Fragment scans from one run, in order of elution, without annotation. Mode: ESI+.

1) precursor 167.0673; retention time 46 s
77.084;0.206
101.021;0.220
129.979;0.177
149.957;0.262
151.032;0.149
167.068;1.000

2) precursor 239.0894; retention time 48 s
166.097;0.694
170.028;1.000
176.111;0.805
188.984;0.666
193.119;0.750
197.077;0.611
197.883;0.167
198.071;0.444
208.933;0.611
209.132;0.666
219.994;0.639

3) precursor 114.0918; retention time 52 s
113.065;0.185
114.094;1.000

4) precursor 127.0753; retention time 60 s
81.069;0.330
99.006;0.232
99.041;0.268
99.077;0.339
109.030;0.223
127.078;1.000

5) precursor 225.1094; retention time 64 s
97.974;0.288
123.078;0.180
146.105;0.162
151.086;0.216
151.108;0.252
161.134;0.243
167.063;0.288
167.104;0.288
207.043;0.162
207.066;0.225
208.021;0.207
208.136;0.207
209.109;0.207
225.108;1.000

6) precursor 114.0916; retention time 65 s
97.065;0.158
114.091;1.000

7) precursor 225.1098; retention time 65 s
81.033;0.219
123.069;0.188
135.079;0.273
147.100;0.266
155.102;0.180
164.047;0.180
165.053;0.289
166.957;0.164
167.107;0.195
197.021;0.172
207.049;0.195
207.103;0.164
209.062;0.250
225.109;1.000

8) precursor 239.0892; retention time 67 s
105.023;0.148
114.093;0.324
149.984;0.250
163.054;0.194
163.074;0.148
163.115;0.185
175.111;0.139
181.120;0.185
193.121;0.259
205.131;0.204
221.082;0.167
221.154;0.213
223.104;0.306
239.092;1.000

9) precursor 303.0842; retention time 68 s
102.087;0.593
119.085;0.481
123.045;0.666
125.061;0.481
137.101;0.574
139.041;0.611
144.109;0.685
151.040;0.518
152.042;0.593
165.072;0.593
180.957;0.740
258.155;0.574
285.204;0.666
303.086;1.000

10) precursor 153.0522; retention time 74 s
97.063;0.214
108.080;0.179
109.063;0.231
117.090;0.205
117.934;0.273
118.953;0.214
135.104;0.607
140.040;0.077
153.055;1.000

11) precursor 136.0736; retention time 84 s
114.065;0.129
136.073;1.000

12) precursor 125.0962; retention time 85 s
107.086;0.588
125.096;1.000

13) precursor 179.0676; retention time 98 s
93.069;0.270
114.958;0.444
123.042;0.444
130.966;0.508
131.973;0.381
141.091;0.492
141.958;0.302
147.998;0.444
155.976;0.428
160.975;0.492
161.064;0.381
164.984;0.270
179.070;1.000

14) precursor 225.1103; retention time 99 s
95.053;0.190
114.090;0.455
115.080;0.273
159.969;0.149
191.148;0.248
191.172;0.074
202.099;0.182
206.059;0.264
225.114;1.000

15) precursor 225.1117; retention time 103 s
95.067;0.275
111.109;0.258
114.092;0.608
143.083;0.258
162.132;0.242
163.140;0.250
167.076;0.233
185.011;0.250
185.046;0.325
207.049;0.258
207.138;0.258
209.152;0.217
219.127;0.258
225.111;1.000

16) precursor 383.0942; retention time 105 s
117.094;0.218
174.998;0.273
183.094;0.227
183.112;0.345
221.076;0.173
223.148;0.327
225.103;0.236
235.053;0.209
247.046;0.282
289.172;0.255
330.007;0.354
357.065;0.264
367.263;0.282
383.097;1.000

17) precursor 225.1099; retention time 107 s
125.101;0.241
139.120;0.241
163.107;0.220
177.059;0.156
179.105;0.255
180.066;0.248
182.019;0.177
183.098;0.291
189.088;0.177
192.994;0.170
206.036;0.255
207.069;0.177
207.138;0.270
225.109;1.000

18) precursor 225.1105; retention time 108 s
113.059;0.140
126.098;0.145
127.114;0.163
139.078;0.122
143.085;0.145
159.966;0.192
161.109;0.169
169.123;0.157
178.078;0.145
181.026;0.140
189.088;0.151
207.049;0.174
207.103;0.256
225.112;1.000

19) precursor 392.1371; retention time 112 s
111.042;0.261
113.061;0.278
149.022;0.244
151.040;0.617
166.055;0.226
185.103;0.356
193.052;0.244
195.100;0.244
200.130;0.235
209.045;0.252
213.104;0.226
303.087;1.000
304.084;0.574
337.933;0.322

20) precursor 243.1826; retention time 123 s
102.091;0.701
113.059;0.195
123.117;1.000
137.094;0.175
153.095;0.182
161.064;0.214
167.068;0.201
191.106;0.175
207.107;0.240
208.131;0.195
209.062;0.188
225.041;0.214
234.150;0.201
243.186;0.753

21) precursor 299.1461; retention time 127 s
99.045;0.208
105.035;0.216
109.065;0.248
114.096;0.248
145.049;0.216
153.089;0.216
157.132;0.248
219.094;0.248
235.135;0.264
251.124;0.232
281.131;0.360
282.077;0.328
283.176;0.608
299.148;1.000

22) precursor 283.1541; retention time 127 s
133.088;0.825
170.059;0.800
187.110;0.700
192.115;0.875
211.109;0.800
225.106;0.725
226.010;0.851
239.030;0.825
249.153;0.900
253.092;0.750
259.086;0.775
265.144;1.000
281.025;0.725
281.146;0.851

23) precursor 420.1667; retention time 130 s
151.042;0.278
181.051;0.269
187.133;0.296
189.088;0.296
223.101;0.491
233.073;0.324
259.064;0.296
268.072;0.287
274.022;0.296
299.146;0.306
303.051;0.380
303.087;1.000
304.089;0.481
385.185;0.296

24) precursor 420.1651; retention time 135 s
158.110;0.302
215.054;0.311
221.086;0.378
222.078;0.260
225.098;0.311
232.150;0.277
233.064;0.294
235.179;0.302
251.127;0.269
283.086;0.311
303.084;1.000
304.085;0.412
331.224;0.311
365.202;0.286

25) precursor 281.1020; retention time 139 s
154.095;0.525
155.102;0.678
169.082;0.491
181.048;0.525
189.093;0.593
201.123;1.000
203.080;0.559
210.118;0.525
223.053;0.491
223.089;0.593
263.094;0.813
265.152;0.746
268.070;0.508
271.067;0.525

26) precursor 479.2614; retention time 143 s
133.064;0.079
137.061;0.092
145.083;0.092
177.057;0.087
184.072;0.107
211.141;0.112
219.153;0.110
221.078;0.079
244.100;0.084
251.095;0.087
251.125;1.000
252.131;0.179
253.133;0.084
269.132;0.082

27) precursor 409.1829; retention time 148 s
160.062;0.222
175.101;0.264
181.053;0.257
199.072;0.208
223.062;0.215
228.060;0.285
250.079;0.389
268.081;0.361
278.161;1.000
298.182;0.243
308.144;0.361
339.139;0.264
381.885;0.208
409.186;0.583

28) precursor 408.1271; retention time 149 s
77.900;0.277
124.039;0.454
125.041;0.285
173.148;0.254
184.077;0.269
207.152;0.269
225.101;0.261
230.097;0.308
250.074;0.577
268.081;0.315
278.160;0.531
329.111;0.269
333.093;0.285
408.131;1.000

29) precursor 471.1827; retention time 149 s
183.090;0.151
192.080;0.205
209.081;0.166
234.101;0.219
281.139;0.166
282.102;0.176
283.150;0.551
327.123;0.166
346.136;0.166
371.117;0.156
419.177;0.161
441.144;0.181
453.286;0.181
471.185;1.000

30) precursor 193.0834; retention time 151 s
104.962;0.055
123.965;0.164
131.085;0.245
147.079;0.227
147.118;0.127
157.128;0.245
172.055;0.291
174.091;0.200
177.094;0.282
193.084;1.000

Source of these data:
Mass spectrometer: maXis
Study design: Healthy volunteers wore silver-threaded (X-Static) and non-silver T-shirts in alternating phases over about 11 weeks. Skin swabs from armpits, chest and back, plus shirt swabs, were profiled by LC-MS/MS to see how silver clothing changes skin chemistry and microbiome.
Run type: blank
Method: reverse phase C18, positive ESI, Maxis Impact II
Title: Lululemon clothes study
